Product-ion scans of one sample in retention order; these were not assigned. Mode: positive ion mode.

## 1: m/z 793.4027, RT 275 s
mz = np.array([469.2933, 515.3039, 472.2991, 772.3909, 347.0592, 293.1123, 669.3156, 247.2444, 541.2758, 784.9130, 759.3752, 470.2895, 355.2591, 471.1988, 501.2792, 365.0541, 791.4359, 375.1405])
RelativeIntensity = np.array([100, 81, 24, 23, 20, 20, 20, 20, 19, 19, 19, 18, 18, 16, 16, 15, 15, 15])

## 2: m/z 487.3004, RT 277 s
mz = np.array([257.1143, 424.2489, 469.3301, 267.0958, 245.1858, 229.1556, 365.2271, 265.0739, 395.2496, 285.1860, 221.1548, 281.1873, 255.1489, 339.2187, 428.2455, 413.1676, 219.1474, 260.1555])
RelativeIntensity = np.array([100, 76, 68, 61, 60, 58, 53, 52, 52, 51, 50, 49, 48, 48, 48, 47, 47, 47])

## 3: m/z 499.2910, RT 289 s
mz = np.array([499.2892, 411.2498, 393.2425, 317.1879, 497.2732, 443.2472, 203.1389, 375.2389, 175.1491, 305.2027, 345.1946, 363.2558, 457.2549, 481.2969, 243.1315, 205.1241, 341.1248, 233.1487])
RelativeIntensity = np.array([100, 34, 24, 21, 20, 19, 18, 18, 17, 16, 16, 16, 16, 15, 15, 15, 15, 14])

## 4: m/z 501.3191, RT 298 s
mz = np.array([501.3153, 484.3083, 231.1330, 457.2848, 207.1117, 398.2505, 321.2228, 421.3086, 467.2705, 349.1777, 404.2379, 205.1209, 499.2610, 371.2332, 437.3122, 186.1025, 174.0972, 189.0935])
RelativeIntensity = np.array([100, 33, 31, 29, 25, 22, 22, 21, 21, 21, 21, 20, 20, 19, 19, 19, 18, 18])

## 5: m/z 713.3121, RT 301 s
mz = np.array([713.3215, 193.0886, 511.2488, 287.0512, 219.0352, 405.0868, 649.3672, 541.3328, 494.2947, 249.1482, 554.2521, 522.1603, 419.2139, 286.2558, 558.8086, 677.3873, 522.9680, 215.0473])
RelativeIntensity = np.array([100, 28, 24, 24, 24, 23, 23, 22, 21, 21, 20, 20, 19, 19, 19, 19, 19, 18])

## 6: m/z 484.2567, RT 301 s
mz = np.array([175.1511, 315.1986, 265.1238, 467.2725, 309.1810, 481.2854, 441.3334, 197.0824, 247.1427, 423.3247, 211.0778, 343.2461, 241.2008, 445.2624, 195.0985, 279.1484, 368.2775, 433.3040])
RelativeIntensity = np.array([100, 71, 68, 68, 65, 62, 59, 56, 55, 52, 52, 51, 49, 48, 46, 46, 46, 45])

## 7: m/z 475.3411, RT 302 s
mz = np.array([413.3063, 475.3450, 457.3302, 247.1680, 189.1681, 219.1108, 393.2761, 440.3309, 217.1892, 353.2473, 458.3413, 191.1143, 397.2341, 286.1981, 199.1526, 227.1105, 268.1971, 316.9670])
RelativeIntensity = np.array([100, 89, 57, 42, 35, 34, 30, 29, 25, 25, 24, 23, 23, 23, 23, 21, 21, 21])

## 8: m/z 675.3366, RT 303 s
mz = np.array([453.2992, 407.2905, 389.2861, 417.2827, 454.3084, 187.1465, 199.1473, 499.2985, 419.3014, 461.2866, 225.1610, 435.2890, 215.1500, 673.4161, 253.1931, 673.3361, 415.1629, 188.1513])
RelativeIntensity = np.array([100, 85, 60, 54, 53, 53, 37, 35, 34, 34, 33, 32, 30, 28, 28, 26, 25, 24])

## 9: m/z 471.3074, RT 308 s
mz = np.array([407.2556, 365.2465, 323.2373, 215.1430, 295.2050, 347.2312, 209.1320, 453.2632, 213.1269, 205.1216, 383.2655, 331.2079, 177.0879, 451.3167, 201.1241, 411.2612, 337.2163, 285.1483])
RelativeIntensity = np.array([100, 77, 69, 56, 55, 49, 47, 43, 42, 40, 37, 36, 35, 35, 35, 31, 30, 29])

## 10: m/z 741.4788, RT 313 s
mz = np.array([441.3698, 423.3638, 405.3441, 201.1609, 424.3627, 203.1757, 442.3690, 517.3091, 668.9811, 218.2014, 406.3457, 211.0685, 205.1601, 442.3948, 446.0997, 501.3891, 191.1829, 193.0832])
RelativeIntensity = np.array([100, 69, 26, 21, 19, 18, 15, 13, 12, 12, 12, 12, 12, 10, 10, 10, 10, 10])

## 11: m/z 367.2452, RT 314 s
mz = np.array([367.2443, 270.1660, 278.0716, 175.0225, 351.1835, 308.3112, 346.2166, 227.1235, 341.1521, 357.0970, 245.1985, 329.1237, 333.1790, 243.1531, 187.1475, 298.1372, 335.2030, 365.2265])
RelativeIntensity = np.array([100, 14, 14, 14, 14, 14, 14, 13, 12, 12, 11, 10, 10, 10, 10, 10, 10, 10])

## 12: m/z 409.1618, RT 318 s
mz = np.array([409.1649, 361.0187, 234.1374, 257.1139, 273.0489, 310.9176, 189.0868, 271.1730, 345.0169, 231.1037, 170.1105, 347.1736, 247.1409, 393.1891, 335.2682, 346.2429, 275.1684, 217.1232])
RelativeIntensity = np.array([100, 13, 12, 11, 10, 10, 10, 9, 9, 9, 9, 8, 8, 8, 8, 8, 8, 7])

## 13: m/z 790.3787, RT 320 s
mz = np.array([387.1801, 267.1225, 409.1632, 388.1854, 389.1880, 404.2022, 263.0898, 268.1269, 369.1732, 410.1673, 281.1013, 405.2129, 203.1035, 193.0850, 233.1197])
RelativeIntensity = np.array([100, 55, 51, 25, 9, 6, 5, 5, 4, 4, 3, 2, 2, 2, 2])

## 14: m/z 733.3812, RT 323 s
mz = np.array([455.2743, 409.1576, 437.2686, 409.2757, 345.2408, 439.3250, 456.2778, 438.2688, 271.1730, 401.2226, 627.1680, 731.4089, 641.4105, 187.1645, 396.2614, 415.9236, 607.3702, 347.1823])
RelativeIntensity = np.array([100, 74, 31, 22, 18, 17, 17, 16, 15, 15, 14, 14, 14, 14, 13, 13, 13, 13])

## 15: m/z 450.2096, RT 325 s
mz = np.array([390.1887, 450.2115, 330.1737, 206.1508, 270.1435, 189.1477, 188.1418, 357.0606, 405.2795, 317.1774, 234.1142, 331.0553, 197.1544, 403.2760, 283.1681, 331.1903, 285.1603, 367.2498])
RelativeIntensity = np.array([100, 30, 29, 28, 21, 19, 17, 15, 15, 14, 14, 13, 13, 13, 13, 13, 12, 12])

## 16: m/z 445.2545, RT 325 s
mz = np.array([188.1434, 171.1386, 430.2657, 191.1062, 385.2492, 350.9650, 191.0360, 206.1548, 283.1835, 286.1307, 427.2807, 203.0744, 245.2044, 214.1500, 367.0770, 189.1244, 364.1081, 299.2325])
RelativeIntensity = np.array([100, 25, 23, 23, 23, 21, 21, 21, 20, 20, 20, 20, 20, 20, 19, 19, 19, 18])

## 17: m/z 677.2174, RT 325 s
mz = np.array([677.2159, 675.4037, 409.1602, 520.9963, 415.2446, 437.3160, 532.2739, 366.2102, 647.3150, 404.1678, 417.1494, 317.0842, 494.8318, 305.0549, 558.9830, 597.0153, 455.3132, 645.2173])
RelativeIntensity = np.array([100, 10, 9, 8, 8, 7, 7, 7, 7, 7, 6, 6, 6, 6, 6, 6, 6, 6])

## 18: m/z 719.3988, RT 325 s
mz = np.array([441.3009, 409.1626, 442.3046, 331.1893, 473.0426, 410.1614, 699.0762, 206.1210, 423.1349, 302.1797, 338.1513, 327.1618, 300.2642, 432.2197, 276.0887, 371.0557, 285.1463, 222.1328])
RelativeIntensity = np.array([100, 31, 19, 17, 15, 14, 13, 13, 13, 12, 12, 12, 12, 12, 11, 11, 11, 11])

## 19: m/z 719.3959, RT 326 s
mz = np.array([441.2993, 442.3061, 473.3099, 409.1594, 427.2825, 225.0737, 205.1202, 698.3431, 499.2962, 461.2052, 317.1385, 598.2541, 350.6825, 363.2777, 551.2028, 327.1524, 369.2438, 541.1434])
RelativeIntensity = np.array([100, 35, 25, 23, 23, 19, 19, 18, 17, 17, 16, 16, 16, 16, 16, 15, 15, 15])

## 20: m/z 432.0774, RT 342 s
mz = np.array([379.0343, 361.0170, 343.0115, 365.2420, 350.1061, 369.2356, 260.1071, 394.9619, 362.0251, 191.1082, 229.1153, 246.0707, 227.1783, 276.9151, 411.2922, 425.3268, 328.1855, 247.1414])
RelativeIntensity = np.array([100, 62, 25, 18, 16, 15, 14, 14, 14, 14, 12, 12, 12, 11, 11, 11, 11, 11])

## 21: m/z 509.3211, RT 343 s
mz = np.array([486.6530, 204.0430, 217.1214, 201.1651, 443.2975, 199.1482, 285.1790, 363.1741, 205.0801, 444.3097, 197.0993, 287.2509, 315.9330, 259.0963, 361.0146, 443.1587, 222.1153, 341.2740])
RelativeIntensity = np.array([100, 79, 63, 61, 61, 59, 59, 55, 54, 53, 52, 52, 52, 50, 50, 50, 48, 48])

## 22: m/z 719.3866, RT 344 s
mz = np.array([333.2031, 335.2171, 409.1748, 334.2068, 387.1921, 410.1794, 336.2223, 331.1302])
RelativeIntensity = np.array([100, 35, 27, 21, 7, 6, 4, 2])

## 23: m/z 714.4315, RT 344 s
mz = np.array([387.1917, 331.1283, 293.2122, 333.2108, 409.1735, 205.1627, 460.1744, 326.1555, 327.1291, 658.0987, 250.1471, 423.0757, 328.1303, 492.3664, 459.2262, 531.2907, 493.7504, 520.1619])
RelativeIntensity = np.array([100, 34, 23, 23, 15, 10, 9, 9, 9, 9, 9, 8, 8, 8, 8, 8, 8, 7])

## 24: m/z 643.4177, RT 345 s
mz = np.array([333.2013, 334.2078, 314.2722, 350.1405, 434.3283, 340.2556, 192.0796, 381.1168, 349.1659, 492.2196, 280.2169, 271.1312, 611.2986, 322.1623, 413.1910, 217.1539, 315.1936, 317.1418])
RelativeIntensity = np.array([100, 16, 13, 9, 7, 7, 7, 6, 6, 6, 6, 6, 6, 6, 6, 6, 6, 6])

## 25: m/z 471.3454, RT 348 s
mz = np.array([471.3501, 187.1527, 356.2784, 219.1768, 437.3149, 409.2433, 453.3338, 367.2139, 213.1752, 429.2779, 208.9952, 435.3201, 330.1739, 201.1602, 469.3539, 379.0326, 395.2211, 241.1710])
RelativeIntensity = np.array([100, 42, 36, 34, 30, 30, 28, 24, 22, 21, 20, 20, 19, 19, 19, 18, 17, 17])

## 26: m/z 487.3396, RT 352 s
mz = np.array([487.3364, 469.3261, 485.3286, 443.3271, 407.2867, 423.3031, 451.3198, 450.2569, 433.3150, 215.1430, 251.1216, 312.2157, 452.3337, 348.1562, 173.0998, 222.0406, 387.3095, 253.1181])
RelativeIntensity = np.array([100, 51, 37, 36, 26, 24, 23, 23, 22, 21, 20, 20, 20, 19, 18, 18, 18, 17])

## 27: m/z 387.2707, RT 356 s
mz = np.array([387.2723, 247.0852, 233.1893, 221.0488, 213.0460, 209.0777, 307.0801, 249.1173, 275.1946, 367.1688, 333.1690, 270.0740, 243.0871, 269.1012, 351.1734, 337.9115, 262.1682, 257.0136])
RelativeIntensity = np.array([100, 12, 11, 9, 8, 7, 7, 6, 6, 6, 6, 6, 6, 6, 6, 6, 5, 5])

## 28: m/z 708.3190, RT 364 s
mz = np.array([708.3160, 648.2927, 266.1903, 650.3143, 588.2704, 649.2969, 397.2225, 521.1480, 649.3599, 339.1915, 589.3022, 179.0856, 382.1480, 408.2266, 410.2235, 585.3009, 465.0355, 642.8549])
RelativeIntensity = np.array([100, 81, 43, 28, 22, 21, 18, 16, 15, 13, 13, 12, 11, 11, 10, 9, 9, 9])

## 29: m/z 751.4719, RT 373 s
mz = np.array([425.3367, 437.3367, 426.3400, 438.3400, 408.3088, 589.4216, 420.3105, 291.2657, 279.2665, 443.3539, 407.3210, 392.3151, 590.4231, 571.4109, 427.3398, 572.3989, 409.3111, 280.2713])
RelativeIntensity = np.array([100, 28, 28, 16, 10, 9, 9, 8, 8, 6, 6, 5, 4, 4, 4, 3, 3, 3])

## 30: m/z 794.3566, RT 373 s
mz = np.array([794.3563, 734.3324, 735.3328, 292.2050, 674.3141, 363.9318, 495.3335, 779.4477, 736.3652, 790.4265, 402.1194, 481.3076, 644.3909, 337.2350, 351.1436, 416.2009, 689.1085, 458.6674])
RelativeIntensity = np.array([100, 39, 25, 19, 11, 9, 9, 9, 9, 8, 8, 8, 8, 7, 7, 7, 7, 7])

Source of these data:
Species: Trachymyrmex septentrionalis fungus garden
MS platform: maXis
Study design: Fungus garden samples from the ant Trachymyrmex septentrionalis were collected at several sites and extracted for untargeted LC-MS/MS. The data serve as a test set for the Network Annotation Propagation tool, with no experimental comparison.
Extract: dichloromethane/methanol
Method: C18 reversed phase, ESI, maXis Q-TOF
Material: fungus garden
Project: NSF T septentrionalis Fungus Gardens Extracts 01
